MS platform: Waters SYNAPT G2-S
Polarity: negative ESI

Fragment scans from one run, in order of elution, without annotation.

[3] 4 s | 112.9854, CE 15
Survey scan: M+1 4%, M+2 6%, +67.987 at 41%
100.1588:100

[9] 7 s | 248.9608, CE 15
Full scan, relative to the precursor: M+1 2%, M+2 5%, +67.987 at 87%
233.9398:93 188.8600:57 180.9138:36 168.8637:52 160.9039:100 158.8976:64 135.9157:97 112.9867:33

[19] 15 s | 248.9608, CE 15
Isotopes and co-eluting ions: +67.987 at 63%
236.0671:59 188.0069:65 169.8611:65 166.8521:47 138.9197:82 112.9858:100 79.9582:79 54.8945:79

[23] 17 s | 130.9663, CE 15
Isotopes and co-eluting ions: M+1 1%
106.6086:100 74.7863:62

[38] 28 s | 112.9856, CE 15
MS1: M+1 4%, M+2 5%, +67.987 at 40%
53.5887:100

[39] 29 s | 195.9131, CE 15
152.8951:100 132.9044:83

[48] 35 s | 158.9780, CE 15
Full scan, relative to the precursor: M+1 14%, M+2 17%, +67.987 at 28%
114.9880:100 71.9992:30 71.0007:56

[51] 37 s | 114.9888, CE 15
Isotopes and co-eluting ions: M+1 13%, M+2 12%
58.1551:100

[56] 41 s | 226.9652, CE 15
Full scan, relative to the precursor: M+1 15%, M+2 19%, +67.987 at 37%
169.0773:32 168.0771:100 152.9925:80 136.9328:21 127.0523:37

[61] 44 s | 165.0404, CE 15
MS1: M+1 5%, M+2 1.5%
165.0377:53 120.9452:100 106.9787:51 75.0077:41

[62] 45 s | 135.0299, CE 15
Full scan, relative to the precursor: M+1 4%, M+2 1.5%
135.0294:100

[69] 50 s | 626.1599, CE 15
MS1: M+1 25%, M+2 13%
552.1354:40 491.0770:29 462.8651:31 457.9938:30 361.3048:23 299.9695:33 279.0156:25 263.0240:29 262.0285:23 260.0224:82 258.1188:36 246.0471:29 246.0028:25 245.8537:23 244.0317:31 215.0031:28 191.0191:27 180.0674:76 180.0346:22 174.0543:40 111.0093:41 96.9585:100

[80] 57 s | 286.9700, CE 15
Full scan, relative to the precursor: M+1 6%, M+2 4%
239.8734:3 192.0644:5 168.0214:9 167.8842:6 167.0203:100 143.0343:4 127.9577:13 125.0185:5 124.0163:34 114.0586:4 98.9570:4 96.9600:4 96.0207:9

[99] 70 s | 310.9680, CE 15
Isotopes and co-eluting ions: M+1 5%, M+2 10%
283.0587:15 267.8463:15 195.0315:32 191.0191:20 186.9656:16 176.9807:61 176.9747:12 156.9376:18 139.0217:14 136.9587:13 130.9684:14 130.0224:22 129.0172:30 118.9458:25 117.0194:23 111.0083:100 103.0207:12 100.0382:31 99.0447:12 96.9618:14 87.0058:16 83.0130:24

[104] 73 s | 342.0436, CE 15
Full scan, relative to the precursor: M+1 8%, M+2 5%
261.0315:16 252.9581:23 239.0356:24 222.9905:70 207.9469:16 203.1046:24 202.9349:17 194.0451:79 183.9995:25 176.9772:24 168.0286:17 167.0515:45 167.0351:29 166.0473:38 158.9386:17 152.9186:19 141.0213:16 139.0008:34 132.9904:17 106.0628:15 98.9557:24 96.9610:100

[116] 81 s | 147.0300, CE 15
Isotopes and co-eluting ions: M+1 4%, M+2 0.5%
50.0530:100

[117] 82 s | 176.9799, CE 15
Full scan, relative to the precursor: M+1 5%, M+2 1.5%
162.0573:31 152.9191:31 149.0568:67 135.0325:33 123.0071:35 120.0064:52 105.9268:100

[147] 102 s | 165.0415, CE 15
165.0443:100 150.0191:24 134.0266:23 126.0276:23 122.0361:29 97.0029:29

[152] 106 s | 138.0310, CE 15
138.0307:100 136.0203:100

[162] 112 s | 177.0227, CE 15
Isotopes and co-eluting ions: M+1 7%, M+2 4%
163.9057:44 162.0297:45 135.0459:100 135.0322:39 134.0264:33 98.0997:56 94.0413:52 53.0046:28

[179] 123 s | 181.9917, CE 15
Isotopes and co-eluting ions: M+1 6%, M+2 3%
181.9919:100 105.9608:2

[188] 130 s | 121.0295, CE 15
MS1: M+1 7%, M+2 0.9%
121.0297:100 68.5215:12

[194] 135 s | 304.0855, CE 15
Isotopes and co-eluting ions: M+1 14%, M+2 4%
304.0900:100 262.8571:22 225.1125:33 223.0592:38 219.0656:26 194.1442:21 182.0892:44 161.0614:22 149.0246:23 143.0484:21 137.9947:18 135.0468:25 124.8739:20 124.0079:45 121.0298:18 99.9931:19 99.0763:29 96.0104:20 85.0289:20 84.0440:22 79.9602:26 58.9972:22

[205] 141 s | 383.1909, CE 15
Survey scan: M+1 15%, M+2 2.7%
383.1964:52 383.1852:71 366.1195:45 319.1414:33 303.0866:71 266.7616:46 243.0663:33 241.0493:23 226.0658:23 212.0005:65 207.0658:100 201.0531:64 183.0441:40 173.9871:46 167.1084:31 164.0170:30 155.0816:22 137.0232:44 122.8631:59 122.0396:47 99.9858:27 79.9571:59

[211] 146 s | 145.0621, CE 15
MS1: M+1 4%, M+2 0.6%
128.0377:100

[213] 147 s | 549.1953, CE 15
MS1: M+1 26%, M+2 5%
451.4178:24 428.1065:19 409.1428:21 350.1363:16 288.0219:18 287.0775:15 287.0211:51 263.0254:16 251.0132:14 243.0668:14 241.1177:15 240.1274:15 212.0029:70 208.0720:17 207.0667:100 187.0103:14 179.0371:18 163.0763:32 145.0634:47 135.0448:17 134.0616:59 127.0516:46

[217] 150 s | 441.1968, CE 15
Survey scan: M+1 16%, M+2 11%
441.1968:100 385.1983:3 384.1952:22 383.1914:97 365.1813:5 339.1652:13 219.0633:4

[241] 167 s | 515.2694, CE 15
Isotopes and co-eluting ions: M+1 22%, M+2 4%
515.2694:100 408.0749:1 271.1908:1 239.0893:1 151.0386:1 101.0243:1

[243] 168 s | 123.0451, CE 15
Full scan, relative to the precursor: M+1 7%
87.9128:100

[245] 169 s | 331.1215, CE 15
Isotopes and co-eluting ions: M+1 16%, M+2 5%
331.1216:100 314.8270:1 313.1079:1 302.0774:4 301.0743:16 265.1039:1 247.0956:1 219.1437:1 201.0984:1 195.0615:1 181.0172:1 168.0281:1 147.0840:1 128.0373:1 113.0266:1 98.9589:1 96.9599:3 79.9572:1 54.0287:1

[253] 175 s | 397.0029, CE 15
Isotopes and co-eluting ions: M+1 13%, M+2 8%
189.0030:4 188.0104:8 187.0072:100 108.0537:3 107.0504:33

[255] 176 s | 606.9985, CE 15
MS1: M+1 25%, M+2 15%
399.0020:3 398.0049:4 397.0025:28 189.0027:5 188.0104:10 187.0074:100 107.0505:16

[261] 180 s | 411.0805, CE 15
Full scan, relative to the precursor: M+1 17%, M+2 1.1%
217.0311:5 216.0275:43 198.0167:13 195.0505:8 194.0456:60 151.0591:9 150.0560:100 149.0488:5 121.0294:5 93.0344:25

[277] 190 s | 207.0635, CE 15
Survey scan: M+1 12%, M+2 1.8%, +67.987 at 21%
207.0670:55 207.0614:66 191.1042:47 165.0546:71 161.0554:33 159.0450:50 143.0514:100 139.0741:64 123.0406:34 122.0392:64

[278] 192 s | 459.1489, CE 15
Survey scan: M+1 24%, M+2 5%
401.2203:7 363.0692:7 306.8069:9 295.0602:9 286.1054:12 285.1107:100 284.1037:15 283.0588:18 281.0487:9 261.0806:9 261.0748:8 221.0143:11 218.1330:9 217.0863:7 216.1124:14 215.0670:11 204.1154:7 187.0062:13 175.0622:7 159.0381:9 138.1016:7 116.9302:14

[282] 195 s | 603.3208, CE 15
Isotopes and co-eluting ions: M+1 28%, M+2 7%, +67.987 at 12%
603.3187:100 591.8318:7 580.6339:3 450.4664:3 440.1902:3 430.1711:3 399.1651:3 397.2501:4 343.0058:3 337.0830:3 276.0700:3 264.0028:3 256.9436:3 247.0940:3 243.0277:3 230.0913:3 230.0096:4 223.0631:3 221.0815:3 216.0643:4 187.0068:3 146.9630:3

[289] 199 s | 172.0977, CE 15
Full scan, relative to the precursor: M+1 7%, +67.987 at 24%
93.0348:100

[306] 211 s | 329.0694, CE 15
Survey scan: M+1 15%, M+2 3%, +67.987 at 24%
287.1604:11 286.1047:7 285.0046:11 284.1628:9 282.9599:6 265.1171:42 241.0188:6 234.1551:9 233.1031:7 223.1090:100 211.0787:16 185.1120:9 174.0551:7 173.8707:15 164.9508:6 161.1055:12 150.9148:8 109.0684:8 106.0438:14 105.1241:7 94.0583:10 94.0299:16

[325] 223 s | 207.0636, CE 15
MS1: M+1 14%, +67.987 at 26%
207.0668:56 207.0613:66 204.8333:52 191.0775:34 179.0685:82 163.0732:34 162.9800:34 161.0589:100 159.0444:89 135.0453:52 125.0280:52

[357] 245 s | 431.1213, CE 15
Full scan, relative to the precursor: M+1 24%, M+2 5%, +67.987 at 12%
364.0571:75 315.1826:45 305.0854:57 295.0504:81 294.0771:51 291.1233:45 271.1128:66 249.1860:42 243.8409:62 233.0423:66 227.8899:49 226.2082:100 223.0103:51 219.9432:42 215.0674:42 209.0121:45 205.0536:85 193.0385:100 175.9951:75 160.9239:45 144.1311:53 137.0609:58

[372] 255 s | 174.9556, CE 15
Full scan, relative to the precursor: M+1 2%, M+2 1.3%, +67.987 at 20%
146.9630:69 136.0532:54 132.9652:100 86.3065:52 51.1176:52

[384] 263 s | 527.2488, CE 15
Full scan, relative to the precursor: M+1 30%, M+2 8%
321.1998:9 320.1950:28 319.1914:100

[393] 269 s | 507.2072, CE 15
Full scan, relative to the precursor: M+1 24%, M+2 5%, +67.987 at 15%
445.2591:12 420.0433:12 415.0667:14 393.0960:12 393.0806:23 335.0867:15 334.0807:16 334.0717:12 328.6833:13 320.8827:11 311.1438:14 277.8022:12 261.0731:17 242.0428:100 215.0255:12 196.0352:26 180.9992:12 174.9587:26 174.0557:71 130.9661:13 130.0675:12 102.9469:27

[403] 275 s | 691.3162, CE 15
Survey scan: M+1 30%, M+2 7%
346.1584:16 345.1551:100

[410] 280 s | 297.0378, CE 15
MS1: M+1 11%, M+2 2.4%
278.8909:5 232.0956:12 230.0553:20 223.9870:6 219.0663:13 217.0873:11 209.0602:11 207.8560:6 138.0265:8 137.0242:100 135.0462:20 114.0563:19 94.0410:14 93.0362:62

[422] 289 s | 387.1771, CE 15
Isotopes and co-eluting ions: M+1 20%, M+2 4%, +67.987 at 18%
387.1777:14 345.1600:5 321.2002:3 320.1943:21 319.1913:100 275.2072:4 275.1967:4 248.1084:3 248.1028:5 235.0960:11 233.0828:3 221.0752:3 219.0673:4 213.1002:3 180.0467:4 180.0420:6 167.0367:4 165.0210:3 124.0155:3

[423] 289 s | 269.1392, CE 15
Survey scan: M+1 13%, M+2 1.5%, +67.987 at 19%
256.0754:100 240.0668:47 193.0841:50 149.0978:50 145.0648:56 107.0495:53 84.0477:42 84.0217:42

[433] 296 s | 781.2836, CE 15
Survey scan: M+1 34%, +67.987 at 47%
713.2865:31 708.9620:64 688.9605:29 657.0291:50 619.9771:26 577.2247:51 562.8047:28 545.0178:26 535.1245:62 532.9637:32 499.0826:60 495.2188:26 494.0471:46 460.0314:26 458.0805:26 415.8823:32 333.9595:36 250.0452:31 191.0203:46 171.9834:27 170.9961:29 87.0109:100

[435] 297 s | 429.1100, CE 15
384.1025:28 380.2721:100 360.8398:38 360.0488:55 352.7642:29 325.9812:33 318.0959:28 290.9479:47 280.7906:34 255.1596:40 255.1213:45 255.0620:48 255.0327:66 253.1459:43 245.8697:48 224.9407:43 209.0817:40 209.0592:38 205.1228:45 188.1524:34 101.0221:59 59.9863:28

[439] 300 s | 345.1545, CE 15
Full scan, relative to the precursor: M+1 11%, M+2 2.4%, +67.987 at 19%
345.1522:100 285.1451:22 279.1303:45 274.1724:14 255.0304:13 232.0620:18 213.1002:16 206.1245:22 193.0445:15 180.0454:42 171.1171:18 167.9192:14 163.9611:34 153.0946:30 138.9088:22 137.0252:15 131.0173:26 129.0194:23 127.0528:24 113.0248:82 86.0306:14 86.0016:19

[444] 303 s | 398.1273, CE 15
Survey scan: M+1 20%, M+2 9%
398.1280:34 341.0523:3 320.1756:7 319.1761:16 319.1697:9 318.1700:100 291.9928:4 234.1119:6 217.0883:9 189.0907:4 161.0620:6 148.0521:4

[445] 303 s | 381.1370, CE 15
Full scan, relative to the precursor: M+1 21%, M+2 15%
381.1375:100 361.4381:3 320.7843:3 315.1748:3 271.1706:13 269.0683:3 247.1051:7 241.1589:3 224.0734:3 205.0862:4 185.1008:6 176.0395:4 174.9562:3 170.9455:5 158.0352:6 137.0241:3 113.0832:4 112.9837:8 110.9775:5 107.0516:7 96.9586:6 96.0438:11

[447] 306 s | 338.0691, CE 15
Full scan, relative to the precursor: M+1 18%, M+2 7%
322.1777:6 318.8500:9 272.8257:6 260.1178:7 259.1276:7 258.1126:100 235.2637:9 209.8535:6 207.8624:9 177.7840:6 164.0702:9 163.8967:6 160.0503:13 159.0489:5 159.0443:9 159.0382:8 158.0911:7 150.0299:6 148.0470:6 146.0375:7 145.9715:12 137.0625:7

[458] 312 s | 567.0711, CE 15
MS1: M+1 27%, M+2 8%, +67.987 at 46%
501.0871:6 500.0868:30 499.0849:100 325.0620:3 325.0548:4 324.0554:16 323.0523:87 308.0288:37 302.0751:11 301.0715:45 286.0480:7 258.0512:4 151.0029:14 113.0252:4 112.0165:4

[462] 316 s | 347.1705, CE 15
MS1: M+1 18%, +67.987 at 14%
347.1710:100 303.1556:18 283.0910:13 282.0775:11 270.0822:13 267.1248:23 256.0603:12 228.8556:11 219.0421:17 202.0365:13 175.1756:11 173.1188:11 171.1428:34 170.1263:17 167.9180:13 159.1872:15 134.9598:14 123.0813:10 113.0241:19 85.0290:21

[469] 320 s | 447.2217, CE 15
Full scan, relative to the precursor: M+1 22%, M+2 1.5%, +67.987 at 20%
447.2205:5 303.0808:3 273.1310:26 272.1295:100 271.1913:9 227.2062:3 209.1943:3 187.0407:4 174.9562:7 159.0452:21 146.9626:4 146.0375:9 85.0293:4 71.0101:3

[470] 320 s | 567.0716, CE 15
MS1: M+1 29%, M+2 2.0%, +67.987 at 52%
536.7207:7 523.2128:7 501.0939:8 500.0714:10 499.0836:100 477.0860:21 431.1786:10 329.6668:8 323.0579:19 323.0486:11 323.0301:7 308.0298:10 307.9960:7 301.0709:35 243.0293:8 226.8862:9 223.0007:8 198.0263:11 186.0639:9 166.9234:10 151.0064:10 113.0257:10

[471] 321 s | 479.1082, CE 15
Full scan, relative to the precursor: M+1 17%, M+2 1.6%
479.1080:8 461.2393:10 414.1588:10 413.1651:100 374.1788:13 345.1466:9 343.8055:8 304.8240:9 302.0758:43 301.0702:23 300.7973:14 283.0612:11 242.0505:15 239.0347:7 214.0901:12 202.0272:10 201.0182:72 173.0211:7 172.0556:10 165.0163:11 159.0411:10 107.0132:8

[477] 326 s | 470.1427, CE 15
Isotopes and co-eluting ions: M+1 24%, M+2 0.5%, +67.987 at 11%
470.1489:66 347.0910:43 334.9395:22 326.0768:21 303.0961:24 288.1265:40 283.0080:36 272.1333:100 269.0479:30 241.0515:49 230.1182:31 219.1020:40 209.8712:27 201.9558:29 201.8797:25 191.0209:45 189.1329:22 187.0061:44 184.8744:22 172.9583:25 116.9294:26 109.0264:30

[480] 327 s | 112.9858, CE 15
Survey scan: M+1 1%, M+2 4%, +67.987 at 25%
99.9269:100 67.6751:70

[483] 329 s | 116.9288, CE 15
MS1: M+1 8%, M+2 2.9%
112.6131:100 101.7933:44 100.9249:37 99.9258:88

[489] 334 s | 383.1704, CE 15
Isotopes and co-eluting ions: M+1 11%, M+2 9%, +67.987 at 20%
383.1685:31 338.0956:24 317.8703:26 316.2097:69 305.1404:38 244.8834:33 243.8787:100 229.1079:38 226.8764:29 226.8698:25 225.8704:45 211.1353:23 207.8585:26 201.8288:22 200.0315:22 196.0164:28 194.0471:30 185.0780:32 131.0338:37 126.9737:29 96.9607:60 71.0141:56

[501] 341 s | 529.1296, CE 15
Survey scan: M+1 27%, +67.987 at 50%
487.1717:4 463.1451:6 462.1481:16 461.1414:100 439.0176:3 423.8633:4 346.7244:4 319.9262:4 286.1206:4 285.1104:24 279.0705:4 266.8035:3 265.0583:19 262.1189:4 262.1043:4 197.0736:6 197.0093:7 180.9795:8 171.0737:3 149.0837:5 149.0641:3 146.9612:6
